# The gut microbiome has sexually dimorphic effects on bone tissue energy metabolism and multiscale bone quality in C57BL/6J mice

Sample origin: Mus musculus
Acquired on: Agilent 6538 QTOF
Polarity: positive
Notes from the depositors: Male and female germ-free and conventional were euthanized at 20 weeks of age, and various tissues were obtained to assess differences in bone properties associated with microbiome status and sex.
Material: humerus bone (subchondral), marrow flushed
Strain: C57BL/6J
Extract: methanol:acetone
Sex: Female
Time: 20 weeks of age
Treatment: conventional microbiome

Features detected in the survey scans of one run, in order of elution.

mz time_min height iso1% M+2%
120.964 18.10 5.7e3 - -
132.063 18.10 1.8e3 - -
120.949 18.10 1.6e3 - -
137.110 18.12 1.0e3 - -
198.909 18.15 2.0e3 - -
117.935 18.15 1.8e3 - -
220.927 18.15 1.6e3 - -
243.936 18.17 1.3e3 - -
110.056 18.17 1.2e3 - -
126.062 18.17 1.2e3 - -
122.946 18.19 6.1e3 - -
226.906 18.19 1.7e3 - -
209.978 18.19 1.1e3 - -
181.981 18.22 6.9e3 - -
250.174 18.22 1.3e3 - -
126.997 18.24 1.6e3 - -
276.886 18.24 1.1e3 - -
285.276 18.26 3.1e3 - -
301.134 18.26 1.9e3 - -
150.123 18.26 1.4e3 - -
132.099 18.26 1.3e3 - -
123.027 18.26 1.2e3 - -
130.982 18.28 1.9e3 - -
134.988 18.28 1.7e3 - -
138.097 18.31 2.9e3 - -
149.935 18.31 1.2e3 - -
109.099 18.35 2.0e3 - -
100.074 18.35 1.6e3 - -
305.239 18.35 1.4e3 - -
215.119 18.37 2.0e3 - -
244.915 18.40 3.8e3 - -
138.101 18.40 2.4e3 - -
1559.908 18.40 1.6e3 - -
110.974 18.40 1.5e3 - -
138.961 18.40 1.5e3 - -
149.042 18.40 1.1e3 - -
105.008 18.44 2.4e3 - -
126.965 18.44 2.3e3 - -
106.047 18.44 2.1e3 - -
220.932 18.44 2.0e3 - -
245.127 18.44 1.1e3 - -
126.062 18.44 1.1e3 - -
226.901 18.47 1.8e3 - -
245.095 18.47 1.8e3 - -
120.964 18.49 6.8e3 - -
135.001 18.49 1.6e3 - -
118.907 18.51 4.0e3 - -
1221.976 18.51 2.4e3 - -
198.909 18.51 1.5e3 - -
231.249 18.51 1.5e3 - -
239.234 18.51 1.2e3 - -
132.936 18.51 1.0e3 - -
208.911 18.56 2.0e3 - -
130.155 18.56 1.1e3 - -
156.957 18.58 1.3e3 - -
138.097 18.60 2.9e3 - -
111.940 18.60 2.1e3 - -
162.912 18.60 1.2e3 - -
166.936 18.62 3.4e3 - -
111.011 18.62 1.7e3 - -
107.006 18.67 3.0e3 - -
158.959 18.67 1.9e3 - -
218.915 18.67 1.2e3 - -
1543.931 18.67 1.0e3 - -
133.004 18.69 1.7e3 - -
266.954 18.69 1.4e3 - -
204.889 18.72 1.5e3 - -
158.972 18.74 3.2e3 - -
123.054 18.74 2.7e3 - -
116.992 18.76 2.6e3 - -
172.856 18.76 1.7e3 - -
161.977 18.78 1.9e3 - -
112.987 18.78 1.5e3 - -
130.978 18.81 1.6e3 - -
133.924 18.83 3.8e3 - -
138.101 18.83 2.2e3 - -
126.997 18.83 1.8e3 - -
150.929 18.83 1.7e3 - -
137.962 18.85 3.6e3 - -
1259.932 18.87 1.9e3 - -
143.995 18.87 1.7e3 - -
381.291 18.87 1.4e3 - -
111.943 18.90 2.1e3 - -
176.986 18.90 1.5e3 - -
1243.958 18.94 2.7e3 - -
269.129 18.94 1.1e3 - -
128.948 18.96 3.6e3 - -
192.937 18.99 5.7e3 - -
109.987 18.99 3.2e3 - -
172.861 18.99 2.0e3 - -
138.961 18.99 1.8e3 - -
137.102 18.99 1.1e3 - -
150.933 19.01 2.4e3 - -
134.988 19.01 1.8e3 - -
204.884 19.01 1.5e3 - -
111.011 19.01 1.2e3 - -
236.851 19.03 1.3e3 - -
353.256 19.06 2.1e3 - -
105.008 19.06 1.9e3 - -
111.943 19.06 1.8e3 - -
217.097 19.08 3.3e3 - -
246.857 19.08 3.2e3 - -
285.276 19.08 3.0e3 - -
128.960 19.08 1.6e3 - -
149.042 19.08 1.6e3 - -
177.950 19.08 1.1e3 - -
136.996 19.10 7.0e3 - -
116.973 19.10 4.5e3 - -
201.883 19.10 2.1e3 - -
113.935 19.10 2.0e3 - -
111.965 19.10 1.7e3 - -
106.062 19.10 1.5e3 - -
133.008 19.10 1.3e3 - -
120.903 19.10 1.2e3 - -
126.997 19.10 1.2e3 - -
123.007 19.12 3.1e3 - -
226.901 19.12 1.7e3 - -
108.957 19.15 4.4e3 - -
305.154 19.15 1.2e3 - -
1521.952 19.15 1.2e3 - -
175.915 19.17 3.9e3 - -
215.083 19.17 1.5e3 - -
108.077 19.17 1.2e3 - -
217.103 19.19 4.5e3 - -
172.856 19.19 2.4e3 - -
158.946 19.19 2.3e3 - -
138.101 19.19 1.8e3 - -
126.062 19.19 1.4e3 - -
381.291 19.19 1.1e3 - -
178.024 19.26 2.3e3 - -
110.970 19.26 1.6e3 - -
123.027 19.26 1.6e3 - -
142.945 19.28 1.8e3 - -
111.011 19.28 1.7e3 - -
132.936 19.28 1.6e3 - -
305.239 19.28 1.2e3 - -
152.901 19.31 4.0e3 - -
150.929 19.31 2.5e3 - -
1543.937 19.31 1.1e3 - -
114.955 19.33 4.7e3 - -
132.899 19.33 3.6e3 - -
209.978 19.33 1.6e3 - -
120.949 19.33 1.5e3 - -
240.953 19.35 2.1e3 - -
191.938 19.37 2.7e3 - -
110.067 19.37 2.2e3 - -
231.905 19.37 1.4e3 - -
161.977 19.40 1.8e3 - -
266.954 19.40 1.4e3 - -
193.923 19.42 3.6e3 - -
156.957 19.42 1.5e3 - -
193.928 19.44 3.3e3 - -
126.957 19.44 2.0e3 - -
130.962 19.44 1.4e3 - -
1521.956 19.44 1.4e3 - -
270.912 19.46 1.9e3 - -
231.249 19.46 1.3e3 - -
109.099 19.49 1.6e3 - -
110.970 19.51 1.8e3 - -
138.994 19.53 3.3e3 - -
150.912 19.53 2.1e3 - -
208.906 19.53 1.9e3 - -
110.974 19.53 1.4e3 - -
115.975 19.56 4.3e3 - -
111.943 19.56 2.3e3 - -
110.056 19.56 1.7e3 - -
176.986 19.56 1.5e3 - -
1543.930 19.56 9.5e2 - -
110.956 19.58 2.5e3 - -
193.972 19.58 1.7e3 - -
177.950 19.58 1.6e3 - -
243.936 19.58 1.5e3 - -
100.939 19.60 5.0e3 - -
110.005 19.60 3.3e3 - -
130.982 19.60 2.5e3 - -
130.155 19.60 1.4e3 - -
153.000 19.60 1.2e3 - -
230.884 19.65 4.8e3 - -
158.976 19.65 3.1e3 - -
102.951 19.65 3.0e3 - -
121.968 19.65 1.6e3 - -
113.939 19.65 1.6e3 - -
143.995 19.65 1.4e3 - -
132.099 19.65 1.3e3 - -
147.087 19.67 1.6e3 - -
1559.909 19.67 1.5e3 - -
226.901 19.67 1.1e3 - -
158.959 19.69 2.2e3 - -
130.978 19.69 2.0e3 - -
142.945 19.69 1.5e3 - -
110.067 19.69 1.3e3 - -
126.961 19.71 2.6e3 - -
226.906 19.71 1.7e3 - -
149.935 19.71 1.3e3 - -
124.036 19.71 1.2e3 - -
164.992 19.74 3.0e3 - -
245.095 19.74 1.6e3 - -
215.119 19.74 1.5e3 - -
267.113 19.74 1.5e3 - -
242.873 19.74 1.1e3 - -
125.960 19.74 9.6e2 - -
217.097 19.76 3.9e3 - -
102.937 19.76 3.8e3 - -
172.861 19.76 1.9e3 - -
130.155 19.76 1.4e3 - -
109.099 19.76 1.1e3 - -
217.103 19.78 3.9e3 - -
220.870 19.78 1.3e3 - -
111.943 19.80 2.5e3 - -
301.134 19.80 1.9e3 - -
128.960 19.80 1.7e3 - -
161.981 19.80 1.6e3 - -
126.062 19.83 1.5e3 - -
243.936 19.83 1.2e3 - -
285.276 19.85 2.4e3 - -
134.988 19.85 1.9e3 - -
231.900 19.85 1.5e3 - -
126.997 19.85 1.5e3 - -
156.957 19.85 1.4e3 - -
164.925 19.85 1.4e3 - -
138.961 19.87 1.6e3 - -
100.939 19.90 5.0e3 - -
193.928 19.90 2.9e3 - -
142.974 19.90 2.4e3 - -
105.008 19.90 1.3e3 - -
116.947 19.90 1.1e3 - -
161.977 19.92 1.5e3 - -
130.998 19.94 3.4e3 - -
381.291 19.94 1.5e3 - -
198.909 19.94 1.1e3 - -
134.891 19.96 3.8e3 - -
132.936 19.96 1.8e3 - -
305.239 19.96 1.4e3 - -
177.950 19.99 1.2e3 - -
217.103 20.05 2.8e3 - -
138.101 20.05 2.2e3 - -
111.011 20.08 1.6e3 - -
153.000 20.08 1.5e3 - -
1543.934 20.08 1.0e3 - -
123.027 20.10 1.3e3 - -
226.901 20.12 1.7e3 - -
215.119 20.15 1.8e3 - -
294.896 20.15 1.6e3 - -
217.097 20.17 4.9e3 - -
111.940 20.19 1.7e3 - -
277.210 20.19 1.2e3 - -
210.906 20.19 8.8e2 - -
102.053 20.21 4.5e3 - -
245.095 20.21 1.6e3 - -
285.271 20.24 2.3e3 - -
100.074 20.24 2.1e3 - -
120.968 20.26 7.2e3 - -
130.978 20.26 2.2e3 - -
150.933 20.26 1.7e3 - -
176.926 20.28 4.0e3 - -
137.962 20.28 3.4e3 - -
133.008 20.28 1.2e3 - -
158.972 20.30 3.3e3 - -
148.906 20.30 2.1e3 - -
153.000 20.30 1.6e3 - -
130.155 20.30 1.3e3 - -
244.915 20.33 2.9e3 - -
305.154 20.33 1.3e3 - -
162.903 20.33 1.3e3 - -
142.970 20.35 2.4e3 - -
193.972 20.35 1.6e3 - -
176.986 20.35 1.5e3 - -
217.097 20.40 4.0e3 - -
168.951 20.40 3.0e3 - -
156.957 20.40 1.9e3 - -
134.940 20.42 2.7e3 - -
120.949 20.42 1.3e3 - -
106.062 20.42 1.1e3 - -
130.982 20.44 2.4e3 - -
128.960 20.44 2.1e3 - -
126.062 20.44 1.5e3 - -
100.939 20.46 4.2e3 - -
142.945 20.46 2.0e3 - -
113.939 20.46 1.3e3 - -
105.068 20.46 1.0e3 - -
110.941 20.49 5.1e3 - -
164.925 20.49 1.2e3 - -
110.067 20.51 1.4e3 - -
130.978 20.53 2.4e3 - -
133.008 20.53 1.4e3 - -
137.102 20.53 1.2e3 - -
138.961 20.55 1.4e3 - -
204.889 20.55 1.4e3 - -
1543.935 20.55 1.0e3 - -
158.972 20.58 3.0e3 - -
148.906 20.58 2.0e3 - -
132.936 20.60 1.5e3 - -
110.970 20.62 1.8e3 - -
140.981 20.62 1.5e3 - -
243.936 20.62 1.2e3 - -
193.923 20.64 3.5e3 - -
111.943 20.64 2.7e3 - -
160.982 20.67 1.7e3 - -
294.896 20.67 1.6e3 - -
120.964 20.69 5.9e3 - -
193.928 20.71 3.0e3 - -
231.905 20.71 1.1e3 - -
245.127 20.71 1.0e3 - -
110.945 20.74 4.0e3 - -
126.997 20.74 1.3e3 - -
166.954 20.74 1.2e3 - -
381.291 20.74 1.1e3 - -
217.103 20.76 4.5e3 - -
142.974 20.76 2.8e3 - -
178.024 20.76 1.8e3 - -
204.884 20.76 1.5e3 - -
220.875 20.76 1.1e3 - -
150.912 20.78 2.3e3 - -
134.988 20.78 1.7e3 - -
120.952 20.78 1.6e3 - -
101.990 20.78 1.2e3 - -
130.922 20.80 3.5e3 - -
116.988 20.80 1.6e3 - -
116.928 20.83 3.6e3 - -
114.955 20.85 3.7e3 - -
126.965 20.85 2.1e3 - -
114.088 20.85 1.5e3 - -
126.961 20.87 2.1e3 - -
110.056 20.87 1.8e3 - -
193.991 20.92 2.0e3 - -
161.981 20.92 1.5e3 - -
240.958 20.92 1.5e3 - -
164.925 20.92 1.4e3 - -
217.097 20.94 4.6e3 - -
130.982 20.94 2.6e3 - -
149.042 20.94 2.2e3 - -
126.124 20.94 1.4e3 - -
130.962 20.94 1.2e3 - -
111.965 20.96 1.5e3 - -
204.884 20.96 1.4e3 - -
114.914 20.96 9.0e2 - -
126.957 20.99 2.1e3 - -
250.174 20.99 1.5e3 - -
142.945 20.99 1.5e3 - -
117.931 21.01 3.0e3 - -
195.909 21.01 2.4e3 - -
153.000 21.01 1.8e3 - -
120.949 21.03 1.8e3 - -
145.925 21.03 1.6e3 - -
226.901 21.05 1.7e3 - -
105.008 21.08 1.5e3 - -
132.936 21.08 1.4e3 - -
149.905 21.10 1.5e3 - -
201.883 21.10 1.3e3 - -
1559.913 21.10 1.2e3 - -
111.940 21.12 1.6e3 - -
270.912 21.12 1.2e3 - -
109.099 21.14 2.0e3 - -
305.239 21.14 2.0e3 - -
100.074 21.14 1.8e3 - -
193.972 21.14 1.3e3 - -
160.982 21.14 1.3e3 - -
141.953 21.17 5.9e3 - -
134.988 21.17 2.0e3 - -
132.063 21.17 1.8e3 - -
220.932 21.17 1.6e3 - -
146.077 21.19 3.4e3 - -
176.986 21.19 1.5e3 - -
293.202 21.19 1.1e3 - -
425.210 21.21 2.0e3 - -
132.099 21.21 1.3e3 - -
259.125 21.21 1.3e3 - -
307.254 21.21 1.2e3 - -
353.263 21.26 3.0e3 - -
295.188 21.26 1.5e3 - -
110.067 21.26 1.4e3 - -
112.987 21.26 1.4e3 - -
126.062 21.26 1.1e3 - -
136.057 21.28 5.0e3 - -
231.905 21.28 1.3e3 - -
172.093 21.28 1.1e3 - -
1521.953 21.28 1.0e3 - -
413.261 21.30 3.9e3 27 -
174.148 21.30 2.7e3 - -
239.234 21.30 2.1e3 - -
301.134 21.30 2.0e3 - -
269.129 21.30 1.5e3 - -
245.127 21.30 1.5e3 - -
109.099 21.30 1.4e3 - -
285.276 21.33 3.8e3 - -
381.291 21.33 2.1e3 - -
156.957 21.33 2.0e3 - -
1543.939 21.33 9.7e2 - -
217.103 21.35 5.5e3 17 -
285.271 21.35 3.1e3 - -
153.000 21.35 1.2e3 - -
347.125 21.35 1.1e3 - -
116.069 21.35 1.0e3 - -
257.242 21.37 6.1e3 - -
267.261 21.39 1.5e3 - -
134.997 21.42 1.1e3 - -
288.918 21.42 1.0e3 - -
328.860 21.42 1.0e3 - -
120.964 21.44 1.8e3 - -
231.900 21.44 9.8e2 - -
